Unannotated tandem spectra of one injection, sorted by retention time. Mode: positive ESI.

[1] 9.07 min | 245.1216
97.064; 16.0
98.092; 7.1
101.075; 6.9
112.028; 5.2
113.107; 15.3
120.079; 38.8
121.068; 7.0
124.110; 10.4
127.050; 11.5
141.101; 39.6
142.104; 12.3
151.122; 5.3
152.114; 6.4
153.066; 6.2
154.073; 25.2
156.083; 9.7
159.802; 6.3
160.088; 5.1
169.133; 31.8
170.069; 12.7
170.136; 16.2
172.083; 18.9
172.112; 9.0
174.126; 8.4
179.067; 10.3
181.091; 5.3
185.120; 5.7
197.126; 100.0
198.064; 20.5
198.130; 12.9
204.089; 5.7
206.983; 5.4
215.072; 6.0
216.074; 27.1
243.087; 19.0
245.123; 8.4

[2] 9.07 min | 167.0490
108.051; 4.1
120.082; 8.8
125.070; 5.7
128.975; 4.5
133.014; 48.2
138.074; 4.9
142.974; 5.2
149.046; 6.2
151.024; 100.0
151.093; 4.2
152.024; 9.1
153.024; 4.5

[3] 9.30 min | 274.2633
102.093; 16.1
106.087; 25.0
163.125; 4.0
212.237; 16.0
230.246; 23.8
256.262; 100.0
257.265; 24.6

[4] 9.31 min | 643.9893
111.076; 7.9
123.116; 6.4
125.059; 6.1
140.066; 6.3
183.145; 10.5
203.089; 6.9
211.154; 6.9
217.132; 6.5
229.114; 6.4
259.214; 7.6
265.187; 100.0
266.192; 22.6
286.170; 8.9
287.183; 8.1
329.168; 10.7
336.105; 9.3
351.011; 7.5
368.919; 7.1
369.105; 7.1
381.157; 7.0
383.132; 7.9
392.238; 8.1
399.145; 8.6
402.118; 6.3
417.171; 6.6
427.048; 6.6
433.887; 6.1
440.100; 7.0
448.998; 6.2
482.235; 8.4
500.291; 6.1
502.405; 6.4
519.920; 6.3
530.069; 6.6
546.201; 6.9
575.375; 7.0

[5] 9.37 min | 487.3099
114.092; 7.6
120.082; 31.9
124.074; 4.4
136.064; 4.6
148.079; 4.3
151.072; 5.6
165.054; 4.4
182.157; 13.0
188.144; 10.7
212.087; 4.3
216.140; 9.8
218.034; 4.1
227.174; 46.4
228.176; 6.9
233.158; 9.5
234.162; 5.3
261.159; 100.0
262.165; 13.1
321.246; 4.2
324.035; 4.8
444.346; 37.8
445.352; 11.8

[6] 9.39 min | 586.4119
108.084; 5.7
136.123; 4.9
138.065; 5.3
146.066; 4.9
166.056; 6.8
190.052; 5.3
191.123; 5.3
200.089; 5.0
211.132; 6.1
225.073; 4.9
235.118; 100.0
236.120; 15.3
237.133; 10.6
258.066; 5.4
279.157; 4.9
286.177; 5.6
294.036; 5.6
301.129; 5.6
313.196; 5.6
315.078; 7.5
317.276; 6.5
335.123; 6.6
343.016; 5.6
368.127; 6.7
389.100; 6.5
425.156; 5.2
430.160; 4.9
432.173; 6.0
461.395; 5.9
484.917; 5.7
506.247; 6.1
520.030; 5.8
556.438; 4.9
558.010; 16.6
569.400; 15.2
571.405; 5.5

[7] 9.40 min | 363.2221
103.056; 7.3
129.073; 6.7
149.014; 5.5
156.057; 4.9
157.069; 6.0
161.073; 6.2
169.058; 5.5
174.965; 5.9
175.045; 5.4
177.141; 13.0
185.014; 5.8
202.084; 7.3
219.123; 7.3
221.069; 4.9
230.095; 5.5
230.969; 7.0
247.089; 9.6
249.113; 11.0
259.030; 5.3
261.075; 5.4
266.100; 12.3
266.949; 5.8
269.110; 7.7
275.173; 6.2
301.139; 6.2
307.105; 7.6
312.138; 6.5
317.118; 22.1
320.155; 6.4
329.247; 6.5
335.117; 19.0
336.137; 6.3
343.262; 5.1
345.117; 11.6
345.294; 5.6
361.161; 100.0

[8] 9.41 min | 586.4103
153.061; 8.4
172.030; 9.0
182.945; 8.6
186.169; 9.9
199.060; 11.6
211.184; 9.7
213.116; 8.4
224.196; 11.0
234.064; 11.0
235.117; 100.0
236.134; 17.6
237.131; 23.1
259.096; 8.9
264.162; 11.0
281.140; 9.0
289.952; 12.1
298.132; 9.1
317.125; 9.0
318.142; 9.3
339.137; 11.2
360.187; 12.9
372.201; 8.6
372.835; 9.4
420.996; 10.9
422.171; 8.8
428.164; 9.2
430.938; 8.8
448.363; 9.4
462.375; 9.4
513.138; 8.6
517.373; 11.1
558.019; 33.7
558.419; 9.3
569.405; 24.0
570.411; 18.8
571.417; 14.2

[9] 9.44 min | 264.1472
99.064; 31.3
102.974; 32.0
105.035; 34.5
115.088; 30.9
120.091; 24.5
121.082; 67.6
126.068; 32.4
128.063; 30.2
157.074; 28.8
158.061; 24.8
159.076; 29.8
168.994; 25.2
177.994; 26.3
183.045; 100.0
186.994; 25.9
188.998; 24.8
189.146; 39.2
193.006; 24.1
202.094; 37.8
204.961; 24.5
205.105; 24.1
221.167; 34.5
230.920; 36.3
232.993; 29.1
234.167; 28.0
247.115; 62.6
248.114; 30.6

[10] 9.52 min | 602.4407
110.072; 6.7
121.098; 6.7
129.065; 4.8
136.062; 4.0
140.067; 4.2
148.057; 5.9
166.059; 6.9
179.139; 5.5
191.175; 6.0
194.164; 5.0
209.124; 4.4
211.189; 5.8
223.151; 8.1
226.177; 4.9
240.205; 4.3
244.181; 4.4
251.149; 100.0
252.074; 4.2
252.159; 10.4
293.245; 4.4
318.056; 4.3
393.967; 5.3
435.199; 5.2
461.390; 7.4
472.264; 4.2
574.478; 7.2
585.436; 12.4
586.437; 6.9

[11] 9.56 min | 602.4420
110.072; 13.4
122.074; 10.8
127.084; 6.9
144.078; 9.1
157.087; 7.7
178.088; 7.1
183.142; 10.6
188.029; 8.1
196.182; 7.0
223.152; 11.1
251.147; 100.0
257.153; 10.1
279.208; 16.4
304.024; 9.7
310.141; 8.1
326.997; 8.8
335.318; 9.2
340.151; 8.1
353.127; 7.2
372.066; 9.0
373.957; 7.8
378.139; 7.9
386.258; 6.9
387.205; 7.9
415.106; 8.5
426.353; 7.7
427.114; 7.7
444.355; 9.5
494.270; 7.6
507.054; 7.6
511.305; 7.3
541.065; 10.3
568.445; 8.2
585.445; 25.8
586.455; 7.2
587.417; 8.0

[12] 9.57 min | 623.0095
125.990; 4.1
274.928; 4.2
289.946; 6.9
290.928; 5.1
291.940; 5.2
329.961; 4.6
331.953; 16.5
351.958; 9.6
352.947; 4.1
353.954; 6.5
373.972; 4.2
393.970; 22.9
413.977; 16.9
415.973; 13.3
455.989; 20.7
457.982; 7.6
475.996; 21.7
477.990; 37.8
478.992; 5.6
540.006; 100.0
541.013; 13.4
558.016; 32.4

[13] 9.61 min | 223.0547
96.992; 27.2
105.070; 38.6
107.061; 36.2
107.079; 34.8
109.100; 41.4
129.071; 37.2
135.089; 33.4
137.003; 30.0
137.060; 25.9
165.025; 29.3
165.124; 23.1
190.999; 100.0
191.999; 65.9
195.071; 31.4
203.892; 24.8
207.033; 79.3
208.041; 33.8
209.012; 53.5
209.039; 37.9
211.004; 45.2
214.951; 29.3
214.985; 31.4

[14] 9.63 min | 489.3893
134.945; 7.5
135.082; 6.2
140.077; 9.2
160.039; 8.2
166.056; 6.5
173.069; 5.7
175.076; 5.8
177.092; 6.7
177.129; 5.9
180.066; 7.3
181.128; 7.1
186.932; 6.1
188.108; 5.7
195.107; 12.1
201.119; 7.7
209.082; 8.9
215.008; 5.8
216.068; 5.9
225.130; 5.9
233.160; 6.2
248.158; 5.6
260.915; 7.1
279.120; 6.6
289.136; 6.6
305.053; 7.1
324.043; 7.8
333.113; 7.8
341.290; 5.6
365.926; 8.1
407.966; 7.0
426.348; 15.9
444.347; 100.0
445.353; 52.3
446.342; 11.7
447.348; 6.9
474.400; 6.6

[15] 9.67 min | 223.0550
118.073; 17.6
120.082; 18.9
124.069; 23.7
133.082; 15.4
135.094; 21.8
136.041; 14.7
142.129; 28.8
148.076; 21.3
151.023; 17.6
161.098; 18.9
165.022; 38.0
171.012; 18.9
181.096; 16.7
182.103; 15.8
187.926; 22.0
189.022; 16.9
190.997; 88.3
192.001; 16.3
202.014; 16.0
207.031; 100.0
208.032; 22.9
209.009; 90.3
210.985; 19.1
211.113; 17.1
220.993; 16.5

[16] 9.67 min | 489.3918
121.030; 4.4
126.054; 5.4
128.072; 5.8
135.083; 5.2
135.116; 5.3
140.138; 4.8
161.038; 4.3
188.084; 6.1
201.133; 5.7
206.162; 4.9
207.029; 4.9
237.085; 5.1
239.092; 4.7
258.286; 5.7
264.120; 4.3
274.117; 4.7
281.160; 4.7
284.035; 5.1
308.187; 6.8
309.179; 5.1
316.200; 5.6
363.171; 6.0
390.191; 5.0
398.151; 5.1
410.241; 6.6
415.140; 7.1
426.342; 10.2
431.020; 5.6
438.209; 5.4
444.350; 100.0
445.356; 24.7
445.459; 5.1
446.356; 19.8
448.232; 4.4
487.174; 4.8
487.389; 5.1

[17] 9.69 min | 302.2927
106.081; 76.3
107.049; 33.8
111.046; 59.7
164.087; 40.7
177.165; 60.2
179.150; 40.3
184.022; 40.3
187.151; 58.3
192.100; 35.2
208.097; 46.3
223.160; 49.1
246.099; 31.5
249.885; 36.6
250.108; 45.4
258.277; 63.4
264.126; 54.6
265.002; 32.4
284.292; 100.0
300.286; 31.5

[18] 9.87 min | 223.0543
95.085; 12.7
98.986; 20.1
107.059; 23.9
120.077; 38.6
125.068; 13.3
131.049; 13.8
165.016; 14.2
170.035; 12.7
177.952; 18.4
180.977; 15.1
187.960; 20.5
189.019; 16.3
191.000; 91.5
191.999; 16.9
192.989; 15.5
196.976; 26.7
205.108; 17.8
207.032; 60.2
208.028; 20.5
209.011; 100.0
210.014; 23.7
220.047; 18.8
220.995; 15.3

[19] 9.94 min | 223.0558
109.062; 13.1
134.980; 8.1
146.071; 9.2
158.096; 8.7
185.154; 8.3
191.002; 40.5
192.004; 11.4
207.032; 34.2
208.036; 11.2
208.095; 9.7
209.012; 100.0
211.024; 8.5

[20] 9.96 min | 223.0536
105.071; 15.6
106.959; 23.4
112.076; 24.7
130.066; 28.3
130.998; 18.5
133.097; 18.7
134.991; 16.7
149.106; 20.0
159.098; 15.4
162.968; 23.6
165.002; 15.8
165.025; 27.4
184.085; 16.9
191.002; 78.6
192.916; 18.7
207.031; 100.0
209.011; 59.2
210.011; 75.5
210.045; 15.6
211.008; 15.8
213.003; 19.8
221.051; 24.0

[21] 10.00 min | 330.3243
105.069; 23.8
109.101; 23.8
115.077; 23.6
119.086; 41.1
126.060; 17.8
147.119; 44.0
149.049; 23.6
153.069; 30.7
159.120; 17.5
162.033; 20.4
165.129; 19.2
168.104; 20.0
169.154; 22.1
173.127; 18.0
175.150; 23.4
184.137; 18.2
188.119; 20.7
188.974; 18.7
199.134; 20.7
201.001; 18.5
205.166; 19.0
221.073; 24.6
223.064; 24.3
223.156; 21.2
232.201; 25.8
233.155; 18.5
240.040; 20.7
244.010; 21.2
257.200; 17.8
260.243; 17.5
277.224; 29.4
278.217; 23.6
283.064; 58.7
295.223; 64.0
296.923; 21.9
312.322; 100.0

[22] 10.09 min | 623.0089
269.937; 4.5
287.947; 4.9
289.946; 5.0
331.951; 10.4
351.961; 7.3
373.967; 4.4
393.971; 23.1
395.971; 5.2
413.976; 13.8
415.973; 13.9
455.988; 17.7
457.980; 6.4
475.995; 24.1
477.989; 38.8
478.983; 5.8
540.005; 100.0
541.011; 11.6
558.017; 34.8

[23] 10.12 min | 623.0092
204.974; 4.3
287.948; 7.0
289.943; 6.7
291.939; 6.9
309.950; 5.0
331.953; 8.2
333.946; 4.4
351.959; 10.1
393.971; 21.9
395.967; 5.5
413.977; 8.9
415.974; 13.1
455.987; 16.0
457.985; 4.7
475.991; 21.1
477.990; 43.1
478.990; 5.0
540.005; 100.0
541.010; 9.3
558.015; 26.3
559.011; 4.9

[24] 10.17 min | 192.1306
107.052; 4.0
109.063; 10.1
119.050; 100.0
120.052; 8.3

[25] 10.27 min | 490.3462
95.060; 7.0
95.083; 4.3
111.080; 9.7
121.039; 30.5
122.051; 6.0
135.115; 4.4
139.050; 48.4
164.141; 4.4
180.173; 6.0
191.138; 6.0
203.138; 4.4
209.817; 4.0
226.185; 4.7
247.124; 4.3
273.130; 5.9
277.140; 12.2
278.148; 6.0
278.211; 6.0
298.152; 5.4
307.298; 4.1
344.985; 4.6
372.162; 5.5
433.280; 4.4
444.348; 22.4
445.352; 4.4
446.372; 15.2
447.366; 6.1
454.342; 12.2
455.329; 23.0
472.354; 100.0
473.351; 28.7
474.358; 9.8

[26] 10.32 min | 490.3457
109.104; 8.0
119.084; 7.9
121.043; 19.0
121.110; 7.6
122.041; 27.0
123.115; 11.3
135.120; 6.9
138.064; 7.1
139.049; 38.4
140.059; 8.7
149.130; 13.4
164.159; 8.4
166.161; 9.1
167.142; 12.3
177.160; 6.9
178.092; 8.4
195.170; 11.9
212.160; 11.7
235.201; 8.7
261.188; 16.5
277.143; 7.0
281.147; 7.3
317.272; 13.0
333.002; 6.9
335.297; 15.6
444.347; 18.9
446.348; 21.2
446.375; 18.9
447.345; 8.5
447.376; 7.2
454.345; 11.6
455.330; 11.4
472.354; 100.0
473.324; 8.0
473.364; 27.6
474.349; 22.9

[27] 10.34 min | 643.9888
123.083; 4.2
141.098; 6.1
180.978; 5.6
181.132; 4.9
215.129; 4.6
241.154; 4.2
246.079; 4.3
249.155; 4.3
303.816; 5.2
304.156; 4.5
320.088; 4.2
329.024; 5.6
333.828; 4.2
353.232; 4.2
354.227; 11.6
357.203; 4.1
367.145; 7.3
375.188; 4.1
400.169; 4.1
437.133; 5.2
437.190; 100.0
438.196; 23.2
439.216; 5.4
546.423; 4.5
549.411; 4.5
567.009; 4.8
641.484; 5.0
642.395; 6.1

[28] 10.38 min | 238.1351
104.063; 5.2
108.071; 4.8
109.065; 11.2
109.100; 5.3
117.000; 7.2
131.985; 4.6
134.098; 6.5
136.115; 12.2
148.077; 7.6
148.113; 10.2
149.084; 4.5
150.849; 4.5
164.105; 4.4
166.069; 8.7
169.976; 5.2
178.122; 100.0
179.124; 21.1
184.030; 5.4
199.136; 9.2
203.046; 4.5
208.173; 10.1
220.012; 12.2
221.122; 6.3
222.003; 6.3

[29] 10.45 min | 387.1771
175.014; 100.0
193.034; 5.8
227.049; 8.4
231.080; 12.3
275.068; 10.9
331.129; 51.8
332.128; 14.6

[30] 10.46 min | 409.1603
99.062; 45.3
107.086; 45.8
109.066; 42.2
123.045; 45.8
123.079; 36.3
133.065; 40.8
153.007; 44.0
155.023; 51.1
163.996; 34.1
166.072; 48.4
167.069; 37.7
171.014; 100.0
171.040; 45.3
174.996; 44.9
175.015; 35.0
176.117; 37.2
179.140; 36.8
196.136; 44.4
211.137; 35.4
219.107; 57.0
221.155; 37.2
222.104; 48.0
224.072; 51.1
225.040; 50.3
250.159; 45.3
251.158; 37.2
261.138; 45.8
279.164; 53.8
315.127; 34.5
319.228; 55.2
349.268; 40.8
378.806; 36.8
406.299; 46.6
407.205; 33.6
407.270; 35.0
407.300; 57.9

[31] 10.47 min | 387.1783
175.015; 100.0
176.019; 8.8
193.028; 15.3
227.042; 8.8
231.075; 11.8
275.067; 17.3
331.129; 41.9
332.131; 6.4

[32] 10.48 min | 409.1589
118.090; 10.9
119.998; 12.3
122.137; 11.3
124.044; 13.1
137.005; 9.6
140.071; 9.6
150.101; 11.4
154.810; 9.4
156.180; 9.6
158.977; 8.7
159.983; 12.6
171.012; 100.0
175.110; 8.9
176.993; 10.8
179.069; 14.5
181.041; 9.5
182.113; 13.5
189.027; 10.9
199.130; 9.2
200.157; 10.3
203.183; 8.6
211.041; 9.1
224.161; 9.1
228.059; 11.1
238.105; 9.9
250.150; 8.8
279.182; 14.8
299.061; 9.7
305.289; 12.1
320.197; 9.4
336.185; 8.8
343.708; 9.9
375.876; 9.9
406.297; 20.7
407.279; 12.1
407.310; 8.7

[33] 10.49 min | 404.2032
131.008; 8.3
137.059; 8.4
141.096; 6.9
149.965; 6.1
152.057; 8.5
154.020; 6.9
155.016; 6.8
155.110; 6.2
171.013; 31.2
175.015; 63.7
175.049; 7.0
189.021; 7.7
191.151; 6.3
225.045; 13.6
231.071; 7.2
231.092; 7.9
239.203; 9.4
242.121; 6.6
251.087; 6.7
252.043; 9.8
256.107; 6.8
261.078; 9.4
264.106; 6.8
273.106; 6.7
275.063; 11.8
276.068; 12.4
277.071; 8.7
277.180; 6.8
293.133; 6.4
296.043; 7.9
303.711; 7.9
307.127; 7.6
311.077; 7.2
315.044; 7.2
331.130; 100.0
402.172; 7.1

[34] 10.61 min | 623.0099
204.974; 6.5
269.936; 4.8
287.948; 7.1
289.943; 6.3
331.954; 14.7
351.959; 8.3
393.970; 25.5
395.966; 5.6
413.975; 14.2
415.973; 13.2
437.194; 6.9
455.987; 22.5
457.984; 6.3
475.994; 27.5
477.987; 38.3
478.989; 6.0
540.006; 100.0
541.008; 15.6
542.005; 5.2
558.018; 44.4
559.018; 6.3

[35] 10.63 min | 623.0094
125.992; 4.6
247.932; 4.6
269.938; 6.0
289.945; 10.5
290.928; 5.8
309.952; 5.0
329.955; 4.8
331.953; 12.1
333.946; 9.6
349.964; 5.6
351.959; 11.7
353.956; 5.1
393.967; 22.9
413.979; 17.5
415.973; 14.9
437.190; 6.8
455.984; 23.4
457.983; 7.5
475.994; 23.1
477.987; 48.6
540.004; 100.0
541.004; 14.3
558.016; 32.1

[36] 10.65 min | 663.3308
111.043; 8.6
124.042; 11.7
153.089; 9.6
155.070; 12.2
155.117; 11.1
163.124; 10.6
166.091; 7.8
171.145; 9.1
183.179; 9.3
193.124; 11.0
195.100; 8.6
225.948; 7.9
239.084; 9.0
275.130; 9.3
308.695; 8.6
327.188; 7.8
329.145; 9.9
345.871; 8.1
352.860; 8.5
365.109; 9.3
370.207; 10.0
397.197; 11.4
405.064; 10.5
405.176; 9.2
408.299; 16.5
421.127; 9.9
437.151; 12.4
437.190; 100.0
438.204; 13.5
439.196; 12.8
501.295; 12.4
507.244; 9.3
529.225; 8.6
594.026; 7.9
622.034; 47.7
647.406; 10.8

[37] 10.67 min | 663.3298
136.062; 35.3
137.063; 17.8
137.140; 22.1
140.102; 19.1
221.111; 23.5
243.194; 19.1
254.078; 17.8
275.154; 17.5
277.173; 21.5
289.068; 17.8
300.260; 26.3
319.276; 16.2
321.028; 16.0
327.201; 17.5
334.169; 18.4
339.150; 16.0
345.101; 18.0
351.254; 19.7
352.152; 16.7
355.131; 17.1
363.165; 19.1
365.108; 30.5
383.104; 23.0
430.262; 25.5
437.196; 100.0
438.225; 17.3
441.211; 18.0
449.247; 25.5
451.375; 16.2
461.192; 19.3
530.140; 18.0
540.992; 17.1
603.296; 16.9
622.037; 62.5
640.427; 18.2
660.837; 20.4

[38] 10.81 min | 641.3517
95.087; 7.2
97.103; 4.4
109.100; 9.0
123.117; 4.2
137.132; 8.9
207.211; 12.0
225.220; 25.0
243.231; 4.2
261.244; 8.3
299.219; 6.1
299.256; 100.0
300.259; 32.4
317.270; 17.4

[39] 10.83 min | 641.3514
95.085; 4.4
97.032; 5.1
97.067; 4.6
109.101; 6.5
111.114; 7.6
125.133; 10.4
137.132; 9.4
138.137; 4.8
207.210; 13.0
225.223; 18.0
243.239; 4.2
261.245; 5.4
299.257; 100.0
300.259; 16.8
308.118; 5.7
317.270; 9.5

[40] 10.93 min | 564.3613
101.104; 9.3
103.121; 10.3
121.065; 9.2
139.076; 9.5
166.051; 11.6
176.061; 14.6
207.137; 10.7
226.174; 10.3
249.152; 9.3
251.082; 8.7
267.140; 11.2
269.035; 11.3
269.144; 13.7
271.977; 8.7
281.296; 11.6
282.277; 81.2
283.282; 37.2
294.133; 8.8
299.305; 13.9
303.019; 13.2
307.233; 8.8
309.323; 10.7
310.306; 100.0
311.308; 9.2
327.338; 14.3
344.060; 9.8
349.137; 10.3
400.993; 9.6
479.264; 13.2
507.259; 9.5
527.477; 11.5
529.355; 11.0
532.468; 9.8
561.124; 9.5
561.324; 14.8
561.443; 12.1

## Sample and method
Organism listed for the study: Colostethus panamansis
Mass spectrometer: maXis
Setting: ventral skin
Medium: R2A broth
Extract: ethyl acetate
Data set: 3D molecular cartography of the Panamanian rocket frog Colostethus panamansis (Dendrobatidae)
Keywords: Colostethus panamansis, 3D molecular cartography, skin-associated bacteria
Repository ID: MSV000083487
